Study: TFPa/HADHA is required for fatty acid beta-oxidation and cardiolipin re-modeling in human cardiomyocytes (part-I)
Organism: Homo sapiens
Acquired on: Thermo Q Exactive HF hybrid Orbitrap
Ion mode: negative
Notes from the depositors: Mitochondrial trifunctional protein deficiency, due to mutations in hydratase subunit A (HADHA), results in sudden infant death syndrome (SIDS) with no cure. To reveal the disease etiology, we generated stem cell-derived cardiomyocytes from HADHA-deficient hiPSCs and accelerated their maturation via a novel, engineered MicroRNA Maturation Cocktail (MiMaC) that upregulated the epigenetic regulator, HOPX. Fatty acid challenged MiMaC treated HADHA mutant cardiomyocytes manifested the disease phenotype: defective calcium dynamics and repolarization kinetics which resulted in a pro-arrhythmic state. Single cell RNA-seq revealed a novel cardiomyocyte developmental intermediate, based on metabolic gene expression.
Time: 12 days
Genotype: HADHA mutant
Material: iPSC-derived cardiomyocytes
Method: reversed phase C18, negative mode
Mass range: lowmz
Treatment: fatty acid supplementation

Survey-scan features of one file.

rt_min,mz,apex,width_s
1.77,121.9429,1.6e5,6
1.77,108.0191,1.4e5,7
1.78,116.0242,2.5e5,70
1.78,143.9904,1.7e5,17
1.78,212.0591,3.5e5,19
1.81,241.2171,1.2e6,4
1.81,116.9273,1.1e6,12
1.81,387.2754,2.1e5,4
1.82,489.2780,4.3e5,4
1.82,212.0557,2.0e5,5
1.83,121.9429,1.8e5,13
1.84,361.2363,1.7e5,3
1.84,291.2331,1.7e5,4
1.84,245.1909,1.5e5,3
1.86,132.0192,4.7e5,11
1.86,141.0000,4.4e5,15
1.87,212.1335,6.0e5,4
1.88,582.3782,6.1e5,3
1.88,568.3627,1.8e5,4
1.90,116.9275,1.1e6,4
1.90,127.0003,7.0e5,3
1.91,413.2467,7.7e5,4
1.91,119.9458,4.3e5,8
1.92,239.0594,3.6e5,5
1.92,480.3098,2.3e5,3
1.93,146.9649,1.4e6,7
1.93,127.0001,7.4e5,6
1.95,134.8935,6.1e5,17
1.96,486.3803,5.3e5,3
1.96,212.1274,3.6e5,6
1.96,399.2753,2.1e5,3
1.96,117.9275,1.8e5,22
1.97,413.2911,6.7e5,3
1.97,472.3646,1.4e5,3
1.98,112.9844,2.0e5,44
1.99,116.9273,1.0e6,2
1.99,116.9713,2.7e5,20
2.00,267.2330,2.2e5,8
2.00,243.9531,1.6e5,17
2.03,112.9844,1.7e5,4
2.03,358.2964,1.6e5,3
2.04,558.3336,4.3e5,4
2.04,463.3068,2.5e5,4
2.04,519.2706,1.6e5,5
2.04,666.3611,1.4e5,3
2.05,212.0180,7.4e5,23
2.05,133.0131,5.8e5,7
2.05,212.0557,2.4e5,6
2.05,585.3536,2.1e5,4
2.05,664.3818,1.5e5,4
2.06,146.0449,2.2e5,15
2.06,650.3661,2.2e5,4
2.06,584.3575,1.8e5,3
2.06,508.3409,1.4e5,4
2.06,640.3374,1.3e5,4
2.06,331.2676,2.8e5,7
2.07,413.2911,2.9e5,4
2.08,212.1291,6.9e5,5
2.10,562.3131,3.9e5,4
2.10,538.2686,2.3e5,3
2.10,134.8936,6.3e5,26
2.10,394.2631,4.4e5,15
2.10,565.2878,1.9e5,3
2.10,644.3168,1.5e5,3
2.11,132.0192,5.0e5,22
2.12,212.0549,1.9e5,3
2.14,211.2289,1.8e5,8
2.14,212.9257,1.7e5,6
2.18,146.9649,1.4e6,7
2.18,187.0092,1.3e5,19
2.18,119.9458,5.2e5,10
2.18,608.3945,1.6e5,3
2.19,384.3120,1.3e5,3
2.21,212.0591,3.3e5,6
2.21,123.0552,1.6e5,2
2.21,122.0348,2.9e5,22
2.22,212.0193,7.6e5,5
2.22,304.2574,5.5e5,3
2.22,340.2548,5.3e5,3
2.22,141.0000,5.3e5,26
2.22,355.2643,2.7e5,3
2.22,326.2392,2.5e5,3
2.22,159.0667,2.3e5,58
2.22,353.2813,1.8e5,2
2.22,533.4555,1.5e5,2
2.22,422.2584,1.4e5,2
2.22,590.5270,1.4e5,2
2.22,351.2208,1.4e5,3
2.23,301.2386,1.3e6,3
2.23,514.4923,6.1e5,3
2.23,118.0399,5.7e5,20
2.23,408.2483,4.9e5,3
2.23,293.1759,3.6e5,5
2.23,587.5086,2.5e5,3
2.23,374.2813,2.3e5,3
2.23,269.0883,1.5e5,3
2.23,337.2363,1.3e6,3
2.23,511.4734,8.1e5,3
2.23,323.2204,6.4e5,4
2.23,120.0555,5.0e5,39
